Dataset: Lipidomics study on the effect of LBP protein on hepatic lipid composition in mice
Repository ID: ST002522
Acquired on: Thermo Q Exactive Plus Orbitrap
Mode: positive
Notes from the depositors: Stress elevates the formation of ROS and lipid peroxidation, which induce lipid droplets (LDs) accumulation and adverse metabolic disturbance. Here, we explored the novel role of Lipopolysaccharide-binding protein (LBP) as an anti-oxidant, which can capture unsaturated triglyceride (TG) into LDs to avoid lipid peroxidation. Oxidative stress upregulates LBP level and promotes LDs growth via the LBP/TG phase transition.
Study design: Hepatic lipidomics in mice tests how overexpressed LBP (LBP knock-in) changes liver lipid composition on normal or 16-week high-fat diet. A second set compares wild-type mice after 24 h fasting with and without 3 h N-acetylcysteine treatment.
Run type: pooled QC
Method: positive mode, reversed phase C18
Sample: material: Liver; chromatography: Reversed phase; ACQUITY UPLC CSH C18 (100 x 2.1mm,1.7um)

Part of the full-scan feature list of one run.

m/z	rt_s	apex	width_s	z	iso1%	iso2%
1774.6021	1072	9.0e5	9	-	-	-
1038.9398	1072	8.9e5	9	-	-	-
1134.0489	1072	8.3e5	4	-	-	-
918.8887	1073	1.1e7	5	1	76	25
923.8863	1073	5.8e6	7	1	44	-
944.9057	1073	5.7e6	5	1	54	17
619.6054	1073	3.1e6	5	1	52	-
1090.9580	1073	2.0e6	5	1	83	42
808.8152	1073	1.1e6	4	-	-	-
279.1601	1073	1.1e6	171	-	-	-
891.8233	1073	9.6e5	22	-	-	-
1739.6056	1073	7.3e5	5	1	112	-
1720.5601	1073	7.1e5	8	-	-	-
1116.9764	1073	5.8e5	5	1	103	-
1185.0738	1073	5.3e5	5	-	-	-
526.4340	1073	4.2e5	9	-	-	-
951.8248	1073	4.0e5	16	-	-	-
591.5733	1074	1.8e6	4	-	-	-
890.8204	1074	1.0e6	27	-	-	-
875.8426	1074	9.6e5	4	-	-	-
905.7613	1074	7.9e5	13	-	-	-
954.8444	1074	7.7e5	20	-	-	-
863.7934	1074	6.3e5	31	-	-	-
237.2221	1074	5.1e5	25	-	-	-
866.8587	1075	1.0e7	4	1	65	-
593.5893	1075	5.9e6	6	1	48	-
565.5576	1075	2.1e6	6	-	-	-
874.8654	1075	6.5e5	4	-	-	-
821.7456	1075	4.2e5	17	-	-	-
1747.5758	1075	3.9e5	10	-	-	-
576.5091	1075	3.8e5	8	-	-	-
894.8488	1076	9.4e6	6	1	74	22
1014.9468	1076	4.7e6	8	1	82	50
1040.9624	1076	1.5e6	6	1	86	-
848.8443	1076	9.6e5	5	-	-	-
879.7475	1077	2.2e6	30	-	-	-
993.8870	1077	1.8e6	5	1	64	-
907.7793	1077	1.1e6	25	-	-	-
978.8887	1077	1.1e6	5	1	64	-
996.9382	1077	8.9e5	5	1	68	-
1004.9046	1077	7.8e5	6	1	69	-
636.5586	1077	5.5e5	13	-	-	-
1455.2581	1077	5.3e5	7	1	105	-
854.7339	1077	4.6e5	29	-	-	-
482.4073	1077	4.0e5	45	-	-	-
967.8698	1078	2.3e6	5	1	62	-
941.8547	1078	1.5e6	3	1	68	-
612.5593	1078	1.3e6	166	-	-	-
920.8636	1078	8.9e5	6	-	-	-
1091.0364	1078	7.5e5	5	1	74	-
1020.9932	1078	7.0e5	5	-	-	-
1053.9461	1078	6.7e5	10	-	-	-
1030.9204	1078	6.4e5	5	1	70	-
1481.2759	1080	4.0e5	9	-	-	-
913.8226	1081	7.7e6	6	1	64	22
992.9613	1081	3.0e6	6	1	59	-
978.9448	1081	2.7e6	6	1	61	-
227.2131	1081	1.2e6	5	-	-	-
384.3356	1081	1.1e6	191	-	-	-
909.7910	1081	1.0e6	22	1	56	-
888.8779	1081	8.8e5	5	-	-	-
227.4641	1081	8.2e5	5	-	-	-
227.2203	1081	7.0e5	4	-	-	-
1482.2814	1081	5.9e5	8	1	56	-
819.5987	1081	5.8e5	23	-	-	-
275.2016	1081	3.7e5	8	-	-	-
1195.1297	1082	1.1e7	5	1	94	47
862.8619	1082	1.9e6	5	1	68	-
1002.9462	1082	1.9e6	7	1	73	-
1028.9624	1082	8.0e5	7	1	84	-
953.8347	1082	7.6e5	6	-	-	-
998.9490	1082	3.9e5	12	-	-	-
852.7087	1082	3.9e5	6	-	-	-
946.9222	1083	5.4e6	5	1	65	-
1092.9723	1083	4.2e6	6	1	98	-
976.9307	1083	2.6e6	6	1	66	-
972.9376	1083	1.7e6	6	1	61	-
1119.9980	1083	9.2e5	6	-	-	-
836.8453	1083	8.9e5	5	1	68	-
311.2591	1083	5.1e5	175	-	-	-
335.2746	1083	4.1e5	6	-	-	-
920.9048	1085	9.4e6	5	1	74	-
1071.9126	1085	6.9e6	7	1	77	32
1151.0512	1085	6.5e6	7	1	82	37
1094.9863	1085	6.5e6	5	1	55	-
1137.0363	1085	4.4e6	7	1	96	36
647.6373	1085	1.5e6	5	-	-	-
266.7353	1085	1.1e6	6	-	-	-
266.9862	1085	7.5e5	6	-	-	-
1191.1024	1085	5.1e5	7	-	-	-
524.4607	1085	5.1e5	16	-	-	-
1087.8871	1085	4.2e5	5	-	-	-
620.6097	1085	4.0e5	6	-	-	-
894.8905	1086	4.6e6	5	1	54	-
285.2587	1086	4.4e6	6	-	-	-
537.4476	1086	4.3e6	13	-	-	-
621.6206	1086	2.1e6	5	-	-	-
593.5894	1086	1.4e6	5	1	48	-
215.1804	1086	7.9e5	7	-	-	-
1109.0013	1086	5.8e5	7	-	-	-
